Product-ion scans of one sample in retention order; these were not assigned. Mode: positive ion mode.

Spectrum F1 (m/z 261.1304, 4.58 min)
261.131 | 999
259.113 | 107
208.883 | 36
201.085 | 32

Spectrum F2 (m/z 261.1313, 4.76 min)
238.876 | 649
237.907 | 949
236.893 | 450
228.934 | 874
149.008 | 600
143.046 | 649
131.086 | 999

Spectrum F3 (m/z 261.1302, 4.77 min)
261.130 | 999
259.245 | 41
217.906 | 44

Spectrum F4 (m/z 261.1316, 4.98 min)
261.130 | 999
246.033 | 39
245.215 | 43
241.269 | 39
236.884 | 63
233.894 | 59
218.189 | 51
201.058 | 71
160.115 | 69
113.033 | 57

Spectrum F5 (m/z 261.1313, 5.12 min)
261.130 | 999
259.117 | 228
258.759 | 125
254.897 | 97
249.898 | 55
233.895 | 64
229.138 | 94
200.860 | 58
156.086 | 94

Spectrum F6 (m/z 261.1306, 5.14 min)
261.131 | 999
259.114 | 145
244.039 | 62
178.162 | 45
128.064 | 48
81.071 | 62

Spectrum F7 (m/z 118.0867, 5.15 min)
118.086 | 999
105.518 | 55
89.060 | 173

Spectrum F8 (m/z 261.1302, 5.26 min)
261.131 | 999
259.111 | 110
254.889 | 25
232.134 | 59
226.884 | 54
183.028 | 37
132.880 | 23
126.082 | 68

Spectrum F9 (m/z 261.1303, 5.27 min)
261.133 | 999
259.277 | 45
259.227 | 70
259.118 | 165
245.121 | 55
238.156 | 55
213.910 | 56
198.181 | 39
168.085 | 49
109.076 | 37
98.985 | 29
75.067 | 58

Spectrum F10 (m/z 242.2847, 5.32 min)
242.286 | 999
226.218 | 83
224.235 | 81
223.176 | 54
134.071 | 78
85.103 | 93

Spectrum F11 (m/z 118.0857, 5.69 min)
118.350 | 121
118.087 | 999

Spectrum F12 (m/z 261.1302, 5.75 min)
261.129 | 999
259.108 | 84
254.953 | 75
213.941 | 131
156.138 | 106

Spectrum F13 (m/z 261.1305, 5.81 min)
261.132 | 999
259.107 | 137
215.886 | 44
205.043 | 22

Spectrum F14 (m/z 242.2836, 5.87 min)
242.281 | 999
181.005 | 66
175.004 | 110
85.103 | 33

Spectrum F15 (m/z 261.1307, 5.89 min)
261.129 | 999
259.114 | 70
205.193 | 82
140.117 | 164
119.088 | 152

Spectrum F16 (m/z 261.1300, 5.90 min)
261.129 | 999
259.112 | 196
246.910 | 81
243.206 | 152
233.016 | 53
196.072 | 125
177.139 | 106
97.098 | 90

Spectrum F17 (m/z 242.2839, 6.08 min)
242.283 | 999
106.051 | 111

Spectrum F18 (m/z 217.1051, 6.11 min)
217.104 | 999
215.089 | 68
198.180 | 120
118.074 | 108

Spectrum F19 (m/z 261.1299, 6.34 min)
261.131 | 999
230.168 | 110
194.927 | 94

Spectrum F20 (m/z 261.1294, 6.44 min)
261.130 | 999
259.120 | 147
134.092 | 125

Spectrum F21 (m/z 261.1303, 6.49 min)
261.129 | 999
259.128 | 105
229.900 | 210
178.166 | 144

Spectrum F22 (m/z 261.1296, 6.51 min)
261.129 | 999
242.216 | 79
218.209 | 67
156.974 | 56

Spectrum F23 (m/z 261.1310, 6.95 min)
261.130 | 999
259.111 | 49

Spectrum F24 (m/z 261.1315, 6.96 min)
261.129 | 999
243.888 | 116
237.881 | 86
198.182 | 55
196.109 | 76
167.018 | 88
139.144 | 44

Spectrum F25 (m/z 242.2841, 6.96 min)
242.286 | 999
181.160 | 67
144.966 | 69
85.101 | 124

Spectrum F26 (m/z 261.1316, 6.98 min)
261.131 | 999
243.284 | 136
231.254 | 128
218.208 | 93
213.065 | 112

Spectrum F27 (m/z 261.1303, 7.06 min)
261.130 | 999
259.253 | 77
220.767 | 106
192.868 | 38
191.029 | 38
187.129 | 109
171.028 | 89
156.980 | 44
131.046 | 66

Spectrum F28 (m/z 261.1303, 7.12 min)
261.132 | 999
259.116 | 157
241.740 | 110
215.154 | 91

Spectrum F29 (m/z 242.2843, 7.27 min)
242.281 | 999
227.165 | 76
214.049 | 139
200.208 | 93
141.070 | 141
79.055 | 116

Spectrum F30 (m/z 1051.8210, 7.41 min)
444.382 | 11
443.376 | 36
415.345 | 60
371.317 | 18
327.289 | 31
312.297 | 212
311.295 | 999
285.271 | 24
284.266 | 155
283.264 | 940

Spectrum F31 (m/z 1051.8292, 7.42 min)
1051.823 | 12
538.515 | 13
444.375 | 12
443.374 | 27
415.343 | 32
394.893 | 13
371.313 | 15
327.284 | 16
314.311 | 13
313.300 | 14
312.301 | 196
311.295 | 959
309.281 | 21
285.270 | 21
284.268 | 279
284.224 | 17
283.264 | 999
95.085 | 14

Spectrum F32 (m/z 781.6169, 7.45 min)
781.616 | 999
777.645 | 24
693.988 | 18
546.613 | 26
447.253 | 18
343.207 | 23
292.221 | 17
284.269 | 37
283.262 | 68
278.931 | 23
243.175 | 19
225.091 | 19
213.105 | 20
200.122 | 20
184.077 | 37
165.096 | 17
119.082 | 18
117.091 | 37

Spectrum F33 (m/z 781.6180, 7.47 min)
781.618 | 999
778.601 | 19
777.671 | 18
675.459 | 20
673.651 | 16
480.007 | 16
323.255 | 18
301.726 | 18
284.269 | 34
283.261 | 67
282.194 | 18
279.295 | 21
258.163 | 18
233.171 | 37
214.080 | 16
185.075 | 17
175.131 | 52
89.059 | 18

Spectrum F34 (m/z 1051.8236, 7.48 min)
443.375 | 12
416.349 | 10
415.344 | 25
327.291 | 14
313.301 | 21
312.297 | 220
311.294 | 989
285.267 | 26
284.268 | 206
283.263 | 999
133.084 | 11

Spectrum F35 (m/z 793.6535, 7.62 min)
793.651 | 999
791.587 | 18
757.589 | 15
707.406 | 16
509.373 | 16
312.304 | 46
307.259 | 14
275.970 | 21
215.167 | 24
190.168 | 14
175.133 | 37
135.104 | 17
133.090 | 16
117.089 | 32
115.073 | 27
95.083 | 15
91.056 | 19
87.044 | 75

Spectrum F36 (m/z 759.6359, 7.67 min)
756.609 | 49
696.583 | 36
311.298 | 105
284.268 | 214
283.264 | 999
256.245 | 24
255.234 | 97
255.203 | 34
233.166 | 21
184.073 | 23
175.137 | 99
174.142 | 31
173.156 | 27
167.066 | 22
161.136 | 61
157.125 | 60
117.091 | 95
99.076 | 24

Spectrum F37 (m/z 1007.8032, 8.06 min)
487.400 | 12
444.371 | 15
443.377 | 30
415.337 | 28
313.301 | 31
312.298 | 187
311.295 | 999
285.270 | 15
284.265 | 100
283.263 | 467

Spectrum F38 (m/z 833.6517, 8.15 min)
833.646 | 999
829.695 | 27
573.875 | 21
551.388 | 24
415.341 | 22
312.295 | 50
311.294 | 86
310.283 | 55
309.283 | 36
283.266 | 22
253.853 | 23
227.202 | 21
175.135 | 46
159.146 | 23
157.122 | 21
120.088 | 24
101.096 | 25
87.045 | 35

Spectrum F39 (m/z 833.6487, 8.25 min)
833.647 | 999
831.695 | 21
830.707 | 31
830.619 | 15
796.554 | 14
394.326 | 16
312.301 | 35
311.294 | 34
310.285 | 39
309.283 | 82
297.279 | 16
283.264 | 52
220.152 | 16
175.133 | 15
173.117 | 17
148.089 | 17
117.090 | 28
87.044 | 54

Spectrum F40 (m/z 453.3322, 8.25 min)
451.353 | 75
428.213 | 98
393.357 | 67
354.231 | 110
311.282 | 126
270.316 | 138
212.199 | 189
204.182 | 118
188.041 | 71
187.035 | 999
181.063 | 138
178.079 | 94
175.152 | 130
166.126 | 185
98.982 | 118
87.039 | 134

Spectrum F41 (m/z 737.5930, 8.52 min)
737.590 | 999
735.551 | 12
735.447 | 19
723.556 | 10
641.470 | 7
482.351 | 8
311.302 | 14
309.284 | 16
284.269 | 22
283.263 | 33
281.156 | 9
233.175 | 11
184.074 | 30
175.135 | 14
133.084 | 8
131.074 | 10
117.093 | 17
89.061 | 8

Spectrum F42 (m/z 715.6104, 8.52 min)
713.592 | 19
312.297 | 44
311.292 | 240
285.274 | 19
284.264 | 170
283.263 | 999
283.014 | 16
282.076 | 18
255.230 | 195
161.113 | 16
123.118 | 16
117.091 | 36
108.087 | 17
102.067 | 16
101.094 | 16
89.055 | 16
87.045 | 56
83.086 | 18

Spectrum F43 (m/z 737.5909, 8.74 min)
737.589 | 999
735.460 | 23
721.553 | 11
347.093 | 12
313.200 | 11
312.303 | 17
309.280 | 97
284.272 | 23
283.264 | 111
273.188 | 11
235.162 | 12
185.071 | 11
184.066 | 16
175.133 | 31
118.096 | 11
117.091 | 35
85.068 | 14
81.070 | 18

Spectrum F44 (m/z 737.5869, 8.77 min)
737.590 | 999
735.449 | 40
734.574 | 52
310.284 | 44
309.280 | 218
291.190 | 26
286.173 | 22
284.261 | 32
283.262 | 212
233.177 | 70
197.152 | 24
184.073 | 40
173.136 | 25
117.092 | 125
108.084 | 34
99.082 | 49
87.044 | 34
81.073 | 21

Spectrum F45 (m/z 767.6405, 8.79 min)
765.612 | 74
764.810 | 18
764.609 | 393
763.603 | 376
763.488 | 33
331.231 | 21
311.288 | 54
310.281 | 253
309.279 | 999
307.255 | 31
297.276 | 23
239.191 | 21
233.174 | 55
231.196 | 18
215.146 | 27
175.138 | 36
155.180 | 19
117.091 | 118

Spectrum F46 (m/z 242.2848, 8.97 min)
100.121 | 615
84.057 | 999
81.071 | 563

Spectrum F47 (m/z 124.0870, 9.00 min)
124.087 | 999
123.093 | 152

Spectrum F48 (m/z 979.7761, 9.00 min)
920.735 | 11
919.756 | 39
443.372 | 39
416.345 | 15
415.345 | 25
399.340 | 10
339.327 | 29
312.298 | 218
311.295 | 999
285.273 | 16
284.266 | 179
283.263 | 948
233.174 | 15
175.132 | 17
117.090 | 17

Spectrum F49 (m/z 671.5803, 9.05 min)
669.635 | 17
312.303 | 62
311.293 | 122
284.266 | 272
283.263 | 999
256.238 | 20
255.234 | 189
230.254 | 16
227.197 | 29
221.230 | 18
198.098 | 16
175.147 | 24
133.100 | 18
133.084 | 16
121.098 | 31
89.063 | 23
86.108 | 24
83.081 | 24

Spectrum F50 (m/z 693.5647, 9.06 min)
693.562 | 999
691.448 | 55
680.595 | 25
677.575 | 21
426.382 | 19
412.308 | 26
369.287 | 17
330.202 | 16
309.282 | 145
288.179 | 20
285.263 | 19
284.265 | 20
283.264 | 112
232.137 | 20
227.177 | 22
101.094 | 16
97.103 | 17
84.087 | 16

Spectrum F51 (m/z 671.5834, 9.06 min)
669.629 | 21
405.432 | 18
339.336 | 15
313.285 | 16
311.295 | 159
285.269 | 24
284.267 | 72
283.262 | 999
283.199 | 16
256.232 | 21
255.232 | 167
239.237 | 14
211.141 | 15
206.082 | 14
173.148 | 31
156.093 | 20
123.118 | 16
97.104 | 25

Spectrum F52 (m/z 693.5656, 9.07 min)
693.565 | 999
691.467 | 36
691.403 | 13
690.668 | 13
675.518 | 15
398.397 | 15
309.280 | 151
284.267 | 21
283.262 | 152
282.278 | 13
165.090 | 12
137.098 | 13
127.034 | 12
117.090 | 19
110.071 | 14
108.085 | 12
101.097 | 16
100.085 | 13

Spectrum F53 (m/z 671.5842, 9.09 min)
565.322 | 22
459.286 | 20
385.356 | 17
339.316 | 18
313.220 | 19
312.297 | 80
311.296 | 229
289.260 | 15
285.274 | 37
285.242 | 15
284.268 | 181
283.263 | 999
255.231 | 245
195.171 | 15
175.152 | 16
134.090 | 19
117.091 | 31
90.062 | 15

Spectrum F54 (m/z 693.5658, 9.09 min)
693.566 | 999
691.649 | 14
691.575 | 17
690.463 | 18
591.322 | 14
535.462 | 16
311.292 | 15
310.280 | 24
309.278 | 181
284.274 | 16
283.261 | 178
213.130 | 16
181.995 | 14
113.057 | 18
109.102 | 25
85.101 | 15
81.072 | 15
79.907 | 14

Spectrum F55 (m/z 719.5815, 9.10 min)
719.579 | 999
717.638 | 42
710.636 | 27
582.905 | 23
331.209 | 23
311.293 | 69
310.282 | 119
309.282 | 263
292.299 | 36
284.272 | 31
283.278 | 26
247.245 | 23
201.128 | 23
175.134 | 25
163.145 | 27
131.067 | 23
124.086 | 28
117.092 | 135

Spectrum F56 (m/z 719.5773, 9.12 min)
719.580 | 999
716.638 | 37
632.226 | 20
482.375 | 17
453.321 | 20
320.236 | 17
310.281 | 39
309.277 | 418
307.278 | 20
283.263 | 46
278.283 | 33
233.191 | 16
189.162 | 17
174.130 | 19
117.091 | 40
115.116 | 27
99.079 | 19
80.047 | 17

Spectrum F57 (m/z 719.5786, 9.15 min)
719.581 | 999
717.515 | 25
702.713 | 44
684.725 | 31
367.198 | 23
327.081 | 43
310.284 | 111
309.279 | 614
284.269 | 37
255.158 | 26
233.179 | 30
189.129 | 26
175.133 | 100
155.176 | 25
117.091 | 37
117.043 | 24
115.074 | 29
87.044 | 54

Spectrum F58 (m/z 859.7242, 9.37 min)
856.688 | 47
855.683 | 127
313.302 | 20
312.298 | 220
311.295 | 999

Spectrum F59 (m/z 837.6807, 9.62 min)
837.682 | 999
834.743 | 8
833.773 | 13
833.722 | 19
832.179 | 8
825.620 | 7
822.920 | 7
821.055 | 8
798.701 | 8
554.401 | 8
553.385 | 7
328.298 | 11
312.299 | 17
311.287 | 37
203.183 | 13
175.128 | 10
124.028 | 11
117.095 | 9

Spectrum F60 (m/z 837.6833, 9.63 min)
837.685 | 999
835.725 | 8
835.669 | 19
835.613 | 9
835.538 | 9
834.746 | 13
833.731 | 30
833.636 | 14
781.466 | 8
728.428 | 10
554.420 | 7
553.435 | 11
553.387 | 14
500.698 | 8
322.265 | 8
311.301 | 28
284.271 | 8
150.135 | 7

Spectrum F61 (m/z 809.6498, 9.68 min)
809.650 | 999
805.696 | 5
312.297 | 6
311.297 | 15
283.258 | 6

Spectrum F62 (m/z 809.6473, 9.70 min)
809.647 | 999
807.713 | 6
764.653 | 5
749.169 | 5
553.395 | 6
335.229 | 5
312.297 | 5
311.298 | 21
309.270 | 5
285.267 | 6
284.269 | 5
283.278 | 5

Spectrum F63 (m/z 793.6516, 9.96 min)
793.653 | 999
791.642 | 169
790.705 | 20
789.704 | 26
747.484 | 10
717.681 | 10
582.899 | 10
553.423 | 10
498.311 | 10
367.227 | 12
311.303 | 12
311.187 | 12
297.042 | 15
233.177 | 10
175.138 | 39
166.129 | 13
161.130 | 11
99.079 | 11

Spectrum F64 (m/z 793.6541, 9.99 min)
793.655 | 999
792.100 | 10
791.638 | 147
791.549 | 16
789.709 | 14
543.212 | 9
510.394 | 9
509.382 | 14
435.312 | 8
312.304 | 12
311.286 | 9
247.177 | 10
233.166 | 10
175.133 | 14
173.163 | 11
158.102 | 15
117.093 | 14
115.076 | 10

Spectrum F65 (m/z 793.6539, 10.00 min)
793.655 | 999
791.638 | 99
313.303 | 5
312.301 | 27
311.299 | 19
310.084 | 8
215.148 | 6
175.130 | 8
117.089 | 10
81.034 | 7

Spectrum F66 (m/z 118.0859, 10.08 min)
118.087 | 999
85.949 | 102

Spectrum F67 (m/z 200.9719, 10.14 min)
200.974 | 999
184.171 | 117
177.955 | 276
170.948 | 67
165.963 | 67
160.086 | 106
159.942 | 64
156.983 | 242
155.974 | 387
153.954 | 89
151.970 | 72
148.951 | 106
143.973 | 86
133.978 | 75
125.950 | 83
121.913 | 70
114.950 | 97

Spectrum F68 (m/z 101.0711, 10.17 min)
101.073 | 999
98.004 | 52
83.080 | 112

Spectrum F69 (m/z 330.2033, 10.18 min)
289.177 | 107
273.152 | 101
272.131 | 104
218.866 | 107
207.123 | 699
205.136 | 123
203.884 | 117
201.865 | 95
190.101 | 104
172.088 | 120
165.115 | 999
148.090 | 382
125.090 | 139
125.072 | 145
124.116 | 114
124.086 | 948
119.956 | 107
83.061 | 107

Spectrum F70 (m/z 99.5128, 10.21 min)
97.010 | 999
96.014 | 107
90.003 | 55
88.025 | 70
88.007 | 212

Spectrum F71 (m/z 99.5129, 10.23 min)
98.007 | 69
97.930 | 33
97.010 | 999
92.949 | 31
88.120 | 20
88.004 | 177
87.006 | 92
74.935 | 41

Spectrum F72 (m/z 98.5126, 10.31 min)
97.008 | 281
96.010 | 833
95.013 | 175
92.949 | 18
91.999 | 36
88.006 | 190
87.049 | 36
87.004 | 999
86.005 | 27
78.001 | 71

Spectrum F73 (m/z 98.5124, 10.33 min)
97.010 | 200
96.995 | 34
96.010 | 999
95.009 | 17
89.955 | 34
88.006 | 54
87.121 | 53
87.005 | 904
86.007 | 135
78.001 | 85
76.932 | 30

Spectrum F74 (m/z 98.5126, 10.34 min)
97.010 | 99
96.010 | 999
95.019 | 51
90.950 | 80
88.007 | 66
87.006 | 611
86.005 | 77
78.999 | 32
74.954 | 36

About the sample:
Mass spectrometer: maXis
Run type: blank
Project: AMG 500 09202016
Keywords: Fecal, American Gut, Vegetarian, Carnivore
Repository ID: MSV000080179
